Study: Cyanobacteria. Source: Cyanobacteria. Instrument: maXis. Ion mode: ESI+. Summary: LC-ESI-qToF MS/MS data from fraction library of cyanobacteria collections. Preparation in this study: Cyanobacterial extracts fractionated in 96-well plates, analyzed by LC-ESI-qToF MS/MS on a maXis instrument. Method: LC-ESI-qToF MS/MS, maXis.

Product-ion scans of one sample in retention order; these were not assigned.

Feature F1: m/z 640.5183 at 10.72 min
VS over 70%	173.1584, 507.1411
S 30 to 70%	137.1407, 169.1859, 234.1161, 239.1512, 243.1743, 271.2689, 274.1868, 301.1785, 324.3287, 339.1980, 364.2029, 457.2454, 502.9931, 503.3234, 617.9998, 619.5341, 637.4400, 638.2758, 638.4382, 638.9575

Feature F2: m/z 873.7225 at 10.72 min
VS over 70%	441.2964, 455.3132
S 30 to 70%	442.3009, 456.3122
M 10 to 30%	226.9523, 315.1528, 362.9281, 430.9170, 457.2699, 459.2759
W up to 10%	207.0474, 225.9203, 237.1124, 293.0910, 294.9334, 329.1689, 397.2109, 439.2716, 443.3018, 453.3004, 545.0953, 738.3560

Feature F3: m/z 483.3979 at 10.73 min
VS over 70%	441.2972
M 10 to 30%	442.3003, 480.5476, 481.5533
W up to 10%	443.3047

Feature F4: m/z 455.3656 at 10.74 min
VS over 70%	413.2646
S 30 to 70%	148.1175, 184.8919, 190.0496, 320.8603, 329.1810, 417.3074, 453.3046
M 10 to 30%	158.9743, 189.0142, 199.1422, 207.1850, 219.2089, 244.2026, 314.3095, 330.1854, 391.3244, 395.2942, 437.6992, 443.9364, 452.4879, 453.4776

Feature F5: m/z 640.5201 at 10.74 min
VS over 70%	638.4542
S 30 to 70%	115.9639, 129.9943, 165.1292, 206.1778, 226.9540, 242.2445, 262.1544, 270.0448, 317.2055, 399.3118, 414.3007, 421.3287, 441.3010, 453.3304, 459.7715, 469.9474, 475.3373, 504.4717, 543.9397, 623.4236, 637.9677

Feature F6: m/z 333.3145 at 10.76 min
VS over 70%	76.8749, 263.8809, 294.2062, 331.1623, 331.2411
S 30 to 70%	258.7346, 265.9590, 331.2245

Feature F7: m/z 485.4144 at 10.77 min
VS over 70%	441.2993, 442.3007
M 10 to 30%	443.3047, 483.3410
W up to 10%	108.0846, 134.0985, 189.0144, 226.9468, 231.1757, 279.9702, 299.2017, 300.2098, 311.3150, 315.1540, 351.1013, 428.3709, 439.1411, 444.3167, 445.3474, 456.2630, 482.5566, 483.5443

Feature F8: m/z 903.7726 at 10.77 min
VS over 70%	441.2961
M 10 to 30%	226.9535, 362.9290, 442.3013, 455.3035, 475.3785, 485.3655, 489.3333, 498.9009
W up to 10%	200.1488, 430.9164, 441.4040, 472.3448, 476.3797, 483.3350, 484.3551, 487.3733, 490.3364, 503.2305, 634.8810, 702.8682, 901.5677

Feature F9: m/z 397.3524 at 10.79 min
VS over 70%	187.9955, 273.3118, 357.1398, 387.1560
S 30 to 70%	109.0986, 158.9570, 226.9511, 251.1327, 265.9637, 281.7912, 320.3250, 379.2220, 395.2711, 395.3383, 395.3700

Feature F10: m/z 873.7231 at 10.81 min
VS over 70%	441.2970, 455.3136
M 10 to 30%	442.3004, 456.3154
W up to 10%	226.9480, 443.3080, 457.3162

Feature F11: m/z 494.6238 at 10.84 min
VS over 70%	455.3129
M 10 to 30%	226.9507, 456.3178
W up to 10%	158.9634, 235.1309, 242.2846, 270.3153, 362.9219, 457.3218

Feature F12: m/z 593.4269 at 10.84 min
VS over 70%	279.1945, 455.3116
S 30 to 70%	125.0180, 280.1976, 307.2225, 591.4036
M 10 to 30%	91.0603, 100.0876, 177.1374, 189.1610, 221.0658, 235.1313, 259.3013, 275.1235, 304.0273, 313.1746, 388.8473, 411.2847, 491.3202, 580.9354, 582.1397, 590.8133

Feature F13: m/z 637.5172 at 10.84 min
VS over 70%	226.9517, 362.9243
S 30 to 70%	158.9639, 207.0971, 287.1611, 333.2009, 430.9177, 510.3745, 591.3987, 635.4275
M 10 to 30%	121.0978, 177.1295, 194.1310, 195.0914, 236.2411, 265.1753, 294.9393, 329.2314, 361.3720, 551.3706, 567.4348, 619.4395

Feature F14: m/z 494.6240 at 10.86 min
VS over 70%	455.3143
S 30 to 70%	456.3167
M 10 to 30%	226.9507, 270.3154
W up to 10%	158.9655, 242.2850, 457.3214, 491.3691, 492.5122, 492.5547

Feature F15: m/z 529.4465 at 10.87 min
VS over 70%	203.1056, 346.2584
S 30 to 70%	180.0734, 191.1047, 204.1130, 226.9521, 253.1806, 265.1693, 275.1566, 279.1897, 347.2478, 355.2185, 375.8660, 441.3332, 455.3295, 458.3185, 459.3968, 491.3254, 527.3683
M 10 to 30%	69.0741, 209.1202, 259.1256

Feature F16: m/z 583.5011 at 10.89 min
VS over 70%	158.9617, 279.1927
S 30 to 70%	229.1198, 230.0182, 315.1701, 317.2230, 363.2962, 431.3162, 497.2830, 551.4084, 580.6378, 581.4189, 581.6428
M 10 to 30%	242.9449, 263.2574, 272.1382, 282.3153, 332.1697, 345.2460, 400.2905, 518.3848, 565.4190

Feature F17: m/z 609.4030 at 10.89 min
VS over 70%	145.1059, 181.0865, 252.8695, 389.2567, 506.3862, 544.5431, 565.4297, 606.4197, 607.4327
S 30 to 70%	173.1009, 200.9530, 207.1051, 226.2525, 258.1555, 282.3168, 301.1475, 343.6986, 428.0617, 442.3112, 455.3177, 471.2824, 474.9296

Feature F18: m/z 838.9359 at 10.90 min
VS over 70%	226.9511
M 10 to 30%	294.9517, 430.9101, 441.2936, 456.3194, 498.8904, 566.8924, 836.5480
W up to 10%	147.0032, 160.9675, 169.1006, 248.2459, 260.1351, 291.1935, 306.8999, 312.2704, 357.2008, 404.3214, 455.3199, 568.8890, 639.4380, 700.5045

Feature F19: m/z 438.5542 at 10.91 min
VS over 70%	242.2847, 315.1599, 371.1603, 436.3282
S 30 to 70%	113.1336, 123.0785, 152.0295, 159.1096, 171.1153, 186.2191, 212.1779, 214.2557, 226.9472, 228.0306, 256.0464, 301.8867, 315.1917, 320.8669, 395.2976, 397.4566, 429.6559, 435.3538

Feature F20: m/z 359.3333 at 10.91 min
VS over 70%	226.9523, 293.2054
S 30 to 70%	119.0894, 138.8587, 171.2028, 188.9866, 268.3143, 326.3420, 332.3579, 343.2225, 343.2747, 357.1997, 357.2718
M 10 to 30%	158.9601, 357.1515

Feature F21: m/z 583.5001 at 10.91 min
VS over 70%	279.1911
S 30 to 70%	280.1921
M 10 to 30%	209.1197, 217.1279, 274.1933, 277.2230, 279.1611, 311.9326, 324.2068, 332.3760, 363.2494, 400.1866, 418.3072, 455.3044, 484.3534, 515.4482, 525.3935, 565.4250, 566.4259, 580.3115, 581.4195, 581.6706

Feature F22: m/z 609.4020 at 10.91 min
VS over 70%	184.9085, 235.1432, 262.1283, 276.1747, 282.3150, 361.2356, 441.2944, 520.5928, 521.5966, 563.4102, 574.9030, 606.4315, 606.6161, 607.4081
S 30 to 70%	131.0831, 219.0968, 291.1592, 307.2203, 329.2311, 404.9133, 423.2459, 577.9221

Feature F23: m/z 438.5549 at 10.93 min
VS over 70%	371.1611
S 30 to 70%	135.9897, 141.1069, 171.0128, 186.2204, 186.8971, 214.2595, 215.2542, 264.2783, 270.3146, 315.1624, 334.3596, 342.8296, 357.1440, 360.3096, 372.1620, 398.0598, 408.0182, 412.9162, 420.8872, 436.3617
M 10 to 30%	243.2735

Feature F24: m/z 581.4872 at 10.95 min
VS over 70%	279.1919, 549.3912
S 30 to 70%	563.4064, 564.4099
M 10 to 30%	280.1953, 523.3762, 548.3784, 550.3918, 551.3938, 565.4121
W up to 10%	121.1011, 145.1019, 226.9514, 293.1883, 317.2069, 327.2295, 363.2495, 365.2034, 442.2975, 495.3582, 517.3617, 549.4535

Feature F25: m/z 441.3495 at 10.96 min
VS over 70%	438.5023
S 30 to 70%	439.5048
W up to 10%	282.3279, 307.2238

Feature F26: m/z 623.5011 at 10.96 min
VS over 70%	279.1923, 367.2258
S 30 to 70%	110.0291, 147.0825, 159.1163, 200.9540, 226.9539, 280.1959, 340.3503, 341.2049, 352.8936, 354.8962, 362.9178, 369.2246, 396.2115, 451.3065, 456.3209, 457.0352, 620.4235, 621.3944, 621.4448, 621.8778

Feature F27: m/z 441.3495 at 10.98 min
VS over 70%	438.5034
S 30 to 70%	439.5042
W up to 10%	155.8458, 272.1308, 307.2261, 308.8541, 371.1559, 399.3543, 411.2069, 438.3921

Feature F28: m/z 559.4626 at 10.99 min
VS over 70%	557.4139
S 30 to 70%	96.0852, 145.1031, 199.1444, 218.9138, 229.0770, 272.1308, 275.2184, 277.1873, 279.1920, 285.2675, 327.2082, 357.1395, 369.1653, 371.1574, 407.8647, 414.1414, 524.3531, 530.3481, 538.4528
M 10 to 30%	95.0833, 247.1331

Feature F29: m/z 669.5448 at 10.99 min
VS over 70%	226.9505
S 30 to 70%	158.9557, 362.9255, 430.9203, 666.4673, 667.4733
M 10 to 30%	145.0623, 173.9365, 179.0993, 200.9539, 275.1620, 278.1508, 295.1480, 342.2494, 379.2273, 439.3354, 485.3571, 518.3832, 530.4260, 600.4215, 665.4743, 666.9824

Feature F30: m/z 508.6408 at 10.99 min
VS over 70%	226.9479, 441.3065, 505.3834, 506.5327
S 30 to 70%	143.0943, 167.0107, 170.1055, 190.1396, 202.1206, 207.1386, 256.2656, 257.1870, 284.3072, 305.9968, 313.3287, 325.2163, 367.2691, 373.1635, 439.1394, 467.3174, 468.3427, 506.3875

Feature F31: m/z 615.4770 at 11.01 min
VS over 70%	613.4398
S 30 to 70%	135.1138, 146.1116, 171.1140, 205.0904, 205.1902, 207.0986, 226.1861, 226.9498, 261.1559, 291.1927, 303.2305, 334.1918, 346.7885, 392.2804, 448.8987, 460.3421, 611.9224, 612.4341
M 10 to 30%	138.0648, 165.1236, 254.9868

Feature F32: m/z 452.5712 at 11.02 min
VS over 70%	141.1138, 251.1883, 261.0209, 350.3883, 385.1836, 410.3803
S 30 to 70%	171.1244, 175.0168, 228.9506, 267.1418, 298.3152, 307.2198, 315.1559, 340.2977, 379.1854, 386.1683, 392.3198, 409.4537, 445.6893, 450.1454, 450.3389, 450.4614

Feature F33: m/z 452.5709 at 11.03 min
VS over 70%	157.0182, 187.0303, 225.1192, 252.7678, 329.1776, 385.1722, 413.2634, 435.2333
S 30 to 70%	163.1125, 182.8954, 226.9440, 232.8693, 256.3042, 284.9521, 294.2739, 351.1227, 379.1276, 381.3042, 432.3489, 436.4130, 436.5045, 450.2760

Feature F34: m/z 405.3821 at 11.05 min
VS over 70%	307.2198
S 30 to 70%	403.2468, 403.3151
M 10 to 30%	194.0553, 195.1405, 226.1766, 268.9525, 280.1883, 349.1297

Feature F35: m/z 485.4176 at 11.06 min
VS over 70%	441.2971, 442.3015, 483.3765
S 30 to 70%	95.0928, 201.0608, 216.8545, 230.2525, 334.2456, 415.2671, 419.3195, 449.3504, 482.5302, 483.5277
M 10 to 30%	136.1238, 229.8964, 238.2433, 259.1655, 284.8168, 299.1984, 417.3378, 431.7686, 482.2804

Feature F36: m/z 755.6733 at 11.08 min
VS over 70%	245.1508, 313.2134, 413.2665
S 30 to 70%	226.9525, 229.1204, 271.1677, 307.2245, 711.3759, 712.3759
M 10 to 30%	149.0549, 177.0917, 206.1250, 217.1186, 244.1322, 261.1356, 294.9449, 313.1369, 314.2185, 395.2551, 396.2639, 752.4709, 753.5370

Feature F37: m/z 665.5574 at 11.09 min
VS over 70%	599.4257
S 30 to 70%	279.1925
M 10 to 30%	110.0327, 185.1318, 198.1534, 226.9482, 237.1657, 247.2104, 282.1590, 343.2229, 345.2368, 362.9214, 489.3255, 495.3298, 500.7917, 595.3549, 601.4373, 601.4462, 619.4404, 647.4799, 663.4605, 663.7642

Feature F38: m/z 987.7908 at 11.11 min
VS over 70%	505.3272
S 30 to 70%	263.0681, 506.3368
M 10 to 30%	259.9144, 488.3257, 497.2717, 507.3310, 553.3334
W up to 10%	226.9512, 231.1460, 264.0744, 281.0903, 294.9410, 359.1781, 473.2937, 487.3171, 543.4286, 555.3518, 557.3485, 618.4593, 984.7189, 985.7354

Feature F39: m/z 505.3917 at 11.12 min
VS over 70%	263.0675
S 30 to 70%	264.0689, 270.3105, 503.4021, 505.3869
M 10 to 30%	99.1176, 149.1325, 173.0627, 173.0915, 184.8890, 195.8018, 245.1122, 303.2583, 304.2744, 320.8594, 348.2588, 421.2145, 442.6880, 487.3219, 487.3990, 489.3223, 502.3504

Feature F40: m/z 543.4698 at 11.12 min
VS over 70%	279.1917
M 10 to 30%	278.2066, 280.1934, 287.1891
W up to 10%	131.0889, 139.0358, 159.1221, 173.0941, 189.1602, 191.0724, 208.1752, 214.1487, 273.1479, 278.1465, 363.1714, 441.3033, 442.3782, 469.3220, 540.3256, 540.3600, 541.0427, 541.3770

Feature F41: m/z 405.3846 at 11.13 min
VS over 70%	307.2230, 308.2257
S 30 to 70%	163.0706, 201.0994, 207.1058, 226.9123, 279.1852, 335.2271
M 10 to 30%	269.0035

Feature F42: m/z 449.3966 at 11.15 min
VS over 70%	171.0833, 187.0765
S 30 to 70%	54.0149, 147.0385, 149.0243, 179.0854, 184.8913, 211.1549, 221.0941, 222.1000, 225.0850, 226.0925, 226.9550, 235.1081, 239.1032, 248.1158, 253.1236, 289.1800, 431.3324
M 10 to 30%	158.9783, 197.1076, 223.0778

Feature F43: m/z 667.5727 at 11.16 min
VS over 70%	345.2385, 599.4412, 664.4602, 665.4756
S 30 to 70%	123.1198, 221.1414, 226.9515, 228.9560, 235.1340, 236.1285, 243.1760, 271.1625, 275.1609, 294.9460, 301.7233, 313.1891, 347.2431, 418.3009, 498.8988, 599.4092, 600.4490, 665.5543

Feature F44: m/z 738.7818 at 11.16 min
VS over 70%	307.2265, 736.6749
S 30 to 70%	226.9558, 293.2108, 372.2380, 455.3136, 735.4874
M 10 to 30%	58.0901, 199.1605, 277.1354, 295.9475, 307.3303, 319.1802, 344.2389, 422.3190, 430.9145, 469.3426, 485.2722, 575.3819, 670.5460, 723.5957, 736.5361

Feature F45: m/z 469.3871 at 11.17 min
VS over 70%	467.5372
S 30 to 70%	329.1768, 334.9618, 449.8260, 466.5353, 467.3236, 467.4965
M 10 to 30%	50.9520, 167.1412, 172.1872, 189.0128, 263.2878, 307.2637, 315.1628, 346.8351, 394.2120, 405.3323, 423.4070, 425.3499, 449.2860, 451.7779, 467.2089

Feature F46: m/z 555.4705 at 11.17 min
VS over 70%	279.1925
M 10 to 30%	280.1984, 299.1945, 497.2776, 498.2849, 553.3779, 553.8792
W up to 10%	151.1124, 251.1570, 253.1747, 255.8665, 281.1977, 314.3390, 441.2104, 455.3096, 487.3560, 499.2860, 501.8926, 524.3509, 535.4627, 552.6234, 553.4578

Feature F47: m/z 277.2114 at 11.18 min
VS over 70%	160.1293, 163.0786, 173.1023, 256.0639
S 30 to 70%	275.1116, 275.1601, 275.2007

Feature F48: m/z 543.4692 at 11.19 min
VS over 70%	279.1935
M 10 to 30%	280.1963
W up to 10%	287.1978

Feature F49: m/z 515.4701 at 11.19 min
VS over 70%	193.1192, 237.1095
M 10 to 30%	194.1218, 238.1139
W up to 10%	226.9501, 513.4103

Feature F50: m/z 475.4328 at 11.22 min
VS over 70%	192.1478, 217.2771, 279.8127, 473.2430, 473.3477
S 30 to 70%	135.0097, 143.0825, 170.1497, 201.8548, 207.0952, 211.0285, 235.1093, 239.1230, 305.2317, 336.9364, 363.2004, 405.0248, 433.8890, 453.0708, 472.3372, 472.4828, 473.4894

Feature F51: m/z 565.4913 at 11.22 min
VS over 70%	279.1944, 362.9245
S 30 to 70%	158.9626, 226.9497, 294.9375, 430.9201, 469.3242, 562.4138, 563.4293
M 10 to 30%	90.9766, 126.0988, 145.0983, 156.9831, 201.1713, 214.1531, 255.2920, 280.1942, 284.2903, 331.9295, 363.9273, 364.9279, 470.3358

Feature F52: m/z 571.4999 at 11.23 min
VS over 70%	343.2249, 569.4206
S 30 to 70%	344.2250
M 10 to 30%	116.0601, 133.0999, 200.9512, 244.1398, 247.2305, 252.2111, 265.1487, 275.1591, 279.1873, 286.3171, 392.2528, 395.3405, 437.9437, 456.3549, 469.3322, 505.3400, 568.4018, 568.6113, 569.3257

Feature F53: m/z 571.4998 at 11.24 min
VS over 70%	343.2253
S 30 to 70%	569.4138
M 10 to 30%	145.1031, 158.9612, 221.1510, 222.1641, 231.0931, 265.1752, 283.1676, 291.1926, 344.2323, 345.2005, 355.2581, 436.3792, 464.5194, 470.3275, 489.9267, 527.3005, 553.4179, 568.4241, 569.3126, 569.3666

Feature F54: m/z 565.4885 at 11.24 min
VS over 70%	226.9520, 563.4039
S 30 to 70%	158.9635, 279.1913, 362.9244, 430.9075
M 10 to 30%	150.1021, 215.1120, 272.2837, 277.1709, 280.1921, 294.2106, 294.9358, 303.2255, 325.2172, 469.3179, 470.3423, 521.3229, 562.3542, 562.4129, 562.4559, 562.8854

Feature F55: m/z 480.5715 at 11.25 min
VS over 70%	256.2618
S 30 to 70%	133.1044, 254.2818, 383.0074, 400.9025, 472.9398
M 10 to 30%	180.7916, 194.1776, 214.2607, 217.0483, 228.1954, 228.2293, 263.2436, 279.1938, 308.2179, 312.0936, 312.3256, 411.1100, 416.2943, 425.4502, 463.3886, 477.2340

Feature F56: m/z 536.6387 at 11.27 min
VS over 70%	469.3239
S 30 to 70%	284.2936, 470.3252, 534.5481
M 10 to 30%	97.0646, 106.0703, 137.0586, 161.0954, 219.1666, 221.0766, 254.2814, 270.3051, 333.1951, 352.2281, 379.2581, 450.4941, 469.1948, 497.2818, 533.3873, 533.8169, 534.3474, 534.4478

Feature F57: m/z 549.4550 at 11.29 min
VS over 70%	492.5502, 497.2808, 547.3546
S 30 to 70%	133.0583, 202.0948, 203.1797, 204.1309, 212.9286, 223.0367, 271.1676, 283.0668, 298.3422, 320.1664, 396.3731, 417.3013, 452.3207, 471.3568, 481.2622, 546.3594, 546.4025, 546.5903, 547.4978

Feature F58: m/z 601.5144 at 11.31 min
VS over 70%	599.4252
M 10 to 30%	226.9474, 279.1923, 345.2420, 469.3275
W up to 10%	122.0936, 133.1032, 143.0896, 207.9584, 227.9532, 269.9592, 274.1500, 300.2289, 343.2258, 362.9290, 396.9047, 469.3704, 562.8902, 598.4044, 599.1071, 599.5444, 599.8652

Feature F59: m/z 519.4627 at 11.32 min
VS over 70%	270.3136
S 30 to 70%	465.2002, 517.3794, 517.4327
M 10 to 30%	141.0405, 202.7604, 220.1727, 237.1118, 237.9060, 238.1083, 239.0860, 262.9435, 268.3018, 271.3143, 295.2643, 341.2672, 359.2974, 427.1264, 431.0544, 475.1320, 504.4076, 519.4651

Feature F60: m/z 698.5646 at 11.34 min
VS over 70%	226.9487
S 30 to 70%	362.9279, 430.9098, 566.8841, 653.4637
M 10 to 30%	115.9056, 137.0563, 158.9560, 217.1887, 237.1298, 243.1362, 317.2180, 330.2164, 363.2528, 367.2647, 384.2306, 387.2463, 445.2643, 667.4520, 668.4497, 696.5217, 696.6431
